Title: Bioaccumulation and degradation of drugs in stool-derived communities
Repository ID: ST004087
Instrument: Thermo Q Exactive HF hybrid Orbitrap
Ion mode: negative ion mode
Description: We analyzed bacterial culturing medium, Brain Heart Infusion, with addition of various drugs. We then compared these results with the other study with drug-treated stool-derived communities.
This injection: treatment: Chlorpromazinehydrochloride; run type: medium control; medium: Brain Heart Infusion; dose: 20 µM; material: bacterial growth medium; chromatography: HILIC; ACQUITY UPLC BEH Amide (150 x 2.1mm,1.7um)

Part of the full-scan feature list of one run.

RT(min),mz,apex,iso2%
0.83,275.125,1.5e5,-
0.83,261.059,1.5e5,-
0.83,446.292,1.4e5,-
0.83,96.969,1.4e5,-
0.83,646.312,1.4e5,-
0.84,229.119,1.3e6,-
0.84,283.130,7.8e5,-
0.84,425.173,6.5e5,-
0.84,189.040,4.8e5,-
0.84,257.067,4.7e5,-
0.84,182.028,4.0e5,-
0.84,303.099,3.1e5,-
0.84,467.081,2.4e5,-
0.84,168.066,2.4e5,-
0.84,444.156,2.1e5,-
0.84,447.192,1.9e5,-
0.84,72.774,1.7e5,-
0.84,218.997,1.7e5,-
0.84,316.119,1.6e5,-
0.84,297.109,1.6e5,-
0.84,489.156,1.5e5,-
0.84,333.018,1.3e5,-
0.84,246.044,1.3e5,-
0.84,231.077,9.0e5,-
0.84,332.059,8.1e5,34
0.84,194.996,6.6e5,-
0.84,254.067,6.3e5,-
0.84,200.056,4.2e5,-
0.84,173.062,4.1e5,-
0.84,148.043,2.9e5,-
0.84,215.067,2.9e5,-
0.84,149.024,2.9e5,-
0.84,326.123,2.6e5,-
0.84,239.997,1.8e5,-
0.84,290.107,1.8e5,-
0.84,155.001,1.7e5,-
0.84,456.195,1.7e5,-
0.84,128.959,1.6e5,-
0.84,391.184,1.5e5,-
0.84,286.177,1.5e5,-
0.84,315.922,1.4e5,-
0.84,419.209,1.4e5,-
0.85,262.096,4.1e5,-
0.85,304.079,3.3e5,-
0.85,237.088,2.1e5,-
0.85,278.063,1.9e5,-
0.85,432.145,1.9e5,-
0.85,361.096,1.6e5,-
0.85,426.213,1.6e5,-
0.85,487.145,1.4e5,-
0.85,304.048,1.4e5,-
0.85,264.094,1.4e5,-
0.86,182.045,5.9e5,-
0.86,199.072,2.1e5,-
0.87,272.125,9.1e5,-
0.87,75.008,2.6e5,-
0.87,325.045,1.5e5,-
0.87,359.078,1.4e5,-
0.87,325.120,1.1e6,-
0.87,134.046,8.6e5,-
0.87,114.019,7.7e5,-
0.87,253.083,4.5e5,-
0.87,129.019,4.3e5,-
0.87,296.082,4.1e5,-
0.87,135.010,2.2e5,-
0.87,432.181,1.8e5,-
0.87,160.935,1.8e5,-
0.87,140.985,1.7e5,-
0.87,206.012,1.5e5,-
0.88,272.104,1.3e6,-
0.88,318.110,9.8e5,-
0.88,538.209,7.4e5,-
0.88,355.076,4.0e5,-
0.88,288.109,3.7e5,-
0.88,127.039,3.2e5,-
0.88,567.247,2.3e5,-
0.88,173.926,2.1e5,-
0.88,105.016,2.1e5,-
0.88,308.081,1.6e5,-
0.88,302.086,1.5e5,-
0.88,355.020,1.4e5,-
0.88,303.131,1.3e5,-
0.89,468.247,1.3e6,-
0.89,169.061,1.0e6,-
0.89,241.131,3.6e5,-
0.89,301.083,3.5e5,-
0.89,143.045,2.5e5,-
0.89,79.956,2.1e5,-
0.89,242.093,1.8e5,-
0.89,473.205,1.5e5,-
0.90,286.141,8.9e5,-
0.90,341.044,8.3e5,-
0.90,242.117,4.3e5,-
0.90,279.057,4.1e5,-
0.90,276.112,4.0e5,-
0.90,142.050,3.9e5,-
0.90,248.077,3.0e5,-
0.90,181.061,2.1e5,-
0.90,112.964,1.8e5,-
0.91,260.104,1.3e6,-
0.91,309.109,1.2e6,-
0.91,277.060,1.0e6,-
0.91,483.211,8.2e5,-
0.91,143.034,6.5e5,-
0.91,181.098,3.6e5,-
0.91,517.231,2.8e5,-
0.91,226.018,2.3e5,-
0.91,204.087,2.3e5,-
0.91,273.108,1.9e5,-
0.91,779.293,1.9e5,-
0.91,278.110,1.9e5,-
0.91,275.104,1.4e6,-
0.91,89.038,1.3e6,-
0.91,186.040,1.1e6,-
0.91,505.230,1.1e6,-
0.91,482.262,9.9e5,-
0.91,219.077,7.5e5,-
0.91,263.104,6.0e5,-
0.91,60.280,5.8e5,-
0.91,60.279,5.6e5,-
0.91,277.096,5.3e5,-
0.91,197.129,5.2e5,-
0.91,210.016,5.2e5,-
0.91,514.231,4.9e5,-
0.91,386.114,3.4e5,-
0.91,386.157,2.6e5,-
0.91,169.098,2.5e5,-
0.91,477.245,2.2e5,-
0.91,537.166,2.2e5,-
0.91,238.049,2.1e5,-
0.91,279.093,2.1e5,-
0.91,223.109,2.0e5,-
0.91,444.199,2.0e5,-
0.91,170.045,1.5e5,-
0.91,242.049,1.5e5,-
0.91,242.176,1.5e5,-
0.91,177.030,1.4e5,-
0.92,331.115,1.4e6,-
0.92,61.987,1.2e6,-
0.92,190.076,7.5e5,-
0.92,271.096,6.9e5,-
0.92,287.125,6.7e5,-
0.92,247.099,5.8e5,-
0.92,147.032,5.8e5,-
0.92,171.946,4.1e5,-
0.92,79.956,3.5e5,-
0.92,207.008,3.0e5,-
0.92,273.092,2.7e5,-
0.92,502.231,2.7e5,-
0.92,119.034,2.0e5,-
0.92,274.130,1.8e5,-
0.92,430.220,1.5e5,-
0.92,208.957,1.4e5,-
0.92,205.071,1.4e5,-
0.93,198.077,1.5e6,-
0.93,245.984,6.4e5,-
0.93,385.071,5.8e5,-
0.93,276.055,3.6e5,-
0.93,182.118,3.5e5,-
0.93,99.044,2.4e5,-
0.93,264.037,2.4e5,-
0.93,212.056,2.1e5,-
0.93,208.010,2.0e5,-
0.93,596.331,2.0e5,-
0.93,271.040,1.9e5,-
0.93,319.039,1.6e5,-
0.93,235.072,1.4e5,-
0.93,417.200,1.3e5,-
0.94,157.011,5.3e5,-
0.94,114.024,4.0e5,-
0.94,350.136,3.4e5,-
0.94,269.115,3.4e5,-
0.94,231.967,3.1e5,-
0.94,229.952,2.8e5,-
0.94,201.088,2.8e5,-
0.94,115.020,1.5e6,-
0.94,180.066,1.3e6,-
0.94,181.050,1.2e6,-
0.94,460.231,7.2e5,-
0.94,156.030,6.5e5,-
0.94,80.964,5.7e5,-
0.94,140.035,5.2e5,-
0.94,363.141,4.8e5,-
0.94,71.013,4.4e5,-
0.94,144.959,3.6e5,-
0.94,88.040,3.2e5,-
0.94,138.019,2.3e5,-
0.95,172.061,1.5e6,-
0.95,232.975,1.2e6,-
0.95,366.177,1.1e6,-
0.95,88.788,8.5e5,-
0.95,316.151,5.6e5,-
0.95,278.981,5.3e5,-
0.95,159.029,5.0e5,-
0.95,135.026,4.9e5,-
0.95,79.956,4.5e5,-
0.95,245.085,4.5e5,-
0.95,302.065,4.3e5,-
0.95,415.220,4.3e5,-
0.95,127.000,3.7e5,-
0.95,256.077,3.6e5,-
0.95,241.974,3.1e5,-
0.95,198.023,2.9e5,-
0.95,391.172,2.9e5,-
0.95,291.008,2.8e5,-
0.95,226.109,2.3e5,-
0.96,316.121,1.4e6,-
0.96,281.099,1.3e6,-
0.96,353.135,1.3e6,-
0.96,201.038,1.3e6,-
0.96,330.167,1.2e6,-
0.96,87.008,1.1e6,-
0.96,202.072,9.9e5,-
0.96,89.260,9.8e5,-
0.96,94.994,7.8e5,-
0.96,308.135,7.3e5,-
0.96,144.991,6.9e5,-
0.96,160.061,6.5e5,-
0.96,318.137,4.8e5,-
0.96,128.071,4.6e5,-
0.96,323.007,4.2e5,-
0.96,408.168,3.6e5,-
0.96,146.082,3.5e5,-
0.96,191.014,2.4e5,-
0.96,135.029,2.4e5,-
0.96,173.045,1.4e6,-
0.96,186.045,1.3e6,-
0.96,254.080,1.3e6,-
0.96,290.034,1.0e6,-
0.96,263.125,8.0e5,-
0.96,332.096,6.7e5,-
0.96,99.925,5.7e5,-
0.96,315.125,4.3e5,-
0.96,232.028,3.8e5,-
0.96,184.097,3.8e5,-
0.96,255.026,2.9e5,-
0.96,181.017,2.8e5,-
0.96,230.067,2.6e5,-
0.96,299.080,2.5e5,-
0.96,226.995,2.4e5,-
0.96,194.988,2.4e5,-
0.96,170.082,2.4e5,-
0.96,225.088,2.2e5,-
0.97,229.033,5.9e5,-
0.97,152.986,4.0e5,-
0.97,258.008,3.3e5,-
0.97,92.995,3.2e5,-
0.98,381.130,2.2e5,-
0.98,260.970,1.2e6,-
0.98,392.204,7.5e5,-
0.98,395.149,3.2e5,-
0.99,98.024,7.7e5,-
0.99,73.040,4.8e5,-
0.99,260.023,3.9e5,-
0.99,130.992,3.0e5,-
0.99,345.039,2.4e5,-
1.00,176.997,4.8e5,-
1.00,410.249,4.5e5,-
1.00,211.008,4.3e5,-
1.00,426.244,3.9e5,-
1.00,265.093,3.4e5,-
1.00,355.207,3.1e5,-
1.00,244.119,2.8e5,-
1.00,116.664,8.9e5,-
1.00,341.088,4.7e5,-
1.00,295.111,3.6e5,-
1.00,236.088,3.1e5,-
1.00,269.034,2.8e5,-
1.01,227.067,3.4e5,-
1.01,547.299,2.2e5,-
1.02,354.204,1.5e6,-
1.02,216.944,1.5e6,-
1.02,472.230,7.9e5,-
1.02,235.046,6.3e5,-
1.02,220.065,5.8e5,-
1.02,271.963,5.7e5,-
1.02,274.120,5.1e5,-
1.02,223.020,3.2e5,-
1.02,206.915,2.8e5,-
1.02,305.023,2.5e5,-
1.02,347.194,6.8e5,-
1.02,257.947,6.2e5,-
1.02,154.980,5.7e5,-
1.02,273.002,4.4e5,-
1.02,449.205,4.0e5,-
1.02,350.139,2.7e5,-
1.02,96.959,1.9e5,-
1.03,273.073,5.4e5,-
1.03,209.070,5.3e5,-
1.03,273.017,3.2e5,-
1.03,412.122,2.0e5,-
1.03,287.958,1.9e5,-
1.04,409.246,1.1e6,-
1.04,390.180,3.9e5,-
1.05,425.241,1.1e6,-
1.05,128.931,7.8e5,-
1.05,179.997,2.8e5,-
1.05,146.027,2.3e5,-
1.05,165.022,6.2e5,-
1.05,345.094,3.1e5,-
1.05,263.044,2.4e5,-
1.05,388.188,2.1e5,-
1.05,148.043,2.0e5,-
1.05,72.992,1.6e5,-
1.06,226.072,1.3e6,-
1.06,231.012,8.0e5,-
1.06,397.033,4.1e5,-
1.06,315.120,2.7e5,-
1.06,467.215,1.9e5,-
1.06,466.231,1.7e5,-
1.07,343.151,1.3e6,-
1.07,399.189,1.1e6,-
1.07,329.191,5.6e5,-
1.07,501.200,5.4e5,-
1.07,365.097,4.1e5,-
1.07,193.995,2.5e5,-
1.07,272.162,2.0e5,-
1.07,233.084,1.8e5,-
1.07,473.166,3.8e5,-
1.07,507.153,1.8e5,-
1.07,224.141,1.4e5,-
1.08,152.035,4.9e5,-
1.08,470.172,4.6e5,-
1.08,165.066,3.6e5,-
1.08,566.284,2.2e5,-
1.08,130.992,2.0e5,-
1.08,233.067,1.6e5,-
1.08,261.091,1.6e5,-
1.08,122.021,1.6e5,-
1.09,181.098,6.7e5,-
1.09,226.085,5.1e5,-
1.09,215.103,4.9e5,-
1.09,92.995,2.5e5,-
1.09,535.187,2.1e5,-
1.09,428.167,2.0e5,-
1.09,101.933,1.4e5,-
1.09,246.072,1.4e5,-
1.09,244.076,1.5e6,-
1.09,112.983,2.9e5,-
1.09,320.099,2.4e5,-
1.10,519.159,6.9e5,-
1.10,283.130,3.4e5,-
1.10,261.065,2.5e5,-
1.10,372.214,1.7e5,-
1.10,255.135,1.3e5,-
1.10,64.769,1.3e5,-
1.11,89.008,1.4e6,-
1.11,325.013,3.1e5,-
1.11,293.076,2.8e5,-
1.11,187.941,2.5e5,-
1.11,290.082,1.8e5,-
1.11,369.037,1.6e5,-
1.11,182.118,1.6e5,-
1.11,150.055,1.4e5,-
1.11,283.021,1.3e5,-
1.11,487.187,1.1e6,-
1.11,148.062,8.7e5,-
1.11,202.108,8.5e5,-
1.11,225.152,6.8e5,-
1.11,212.104,6.8e5,-
1.11,295.053,2.5e5,-
1.11,228.100,2.5e5,-
1.11,113.007,2.3e5,-
1.11,111.008,2.0e5,-
1.11,350.148,1.7e5,-
1.11,153.066,1.6e5,-
1.11,228.069,1.6e5,-
1.11,126.055,1.4e5,-
1.12,472.188,1.7e5,-
1.12,189.076,1.5e5,-
1.12,205.029,1.4e5,-
1.13,167.082,2.3e5,-
1.13,248.078,2.2e5,-
1.13,401.204,2.0e5,-
1.13,475.181,1.7e5,-
1.13,232.932,1.4e5,-
1.13,321.018,1.4e5,-
1.13,317.136,1.4e5,-
1.13,147.029,1.2e6,-
1.13,455.216,1.1e6,-
1.13,101.024,6.3e5,-
1.13,230.067,4.5e5,-
1.13,238.049,2.6e5,-
1.13,213.060,2.4e5,-
1.13,186.077,2.2e5,-
1.13,500.215,2.1e5,-
1.13,111.008,1.7e5,-
1.13,279.018,1.5e5,-
1.13,367.112,1.5e5,-
1.13,265.068,1.4e5,-
1.13,216.103,1.3e5,-
1.13,424.150,1.3e5,-
1.14,174.077,1.3e6,-
1.14,168.066,1.1e6,-
1.14,263.081,2.9e5,-
1.14,196.072,2.4e5,-
1.14,600.272,1.5e5,-
1.15,203.997,6.0e5,-
1.15,477.197,1.8e5,-
1.15,138.055,1.5e5,-
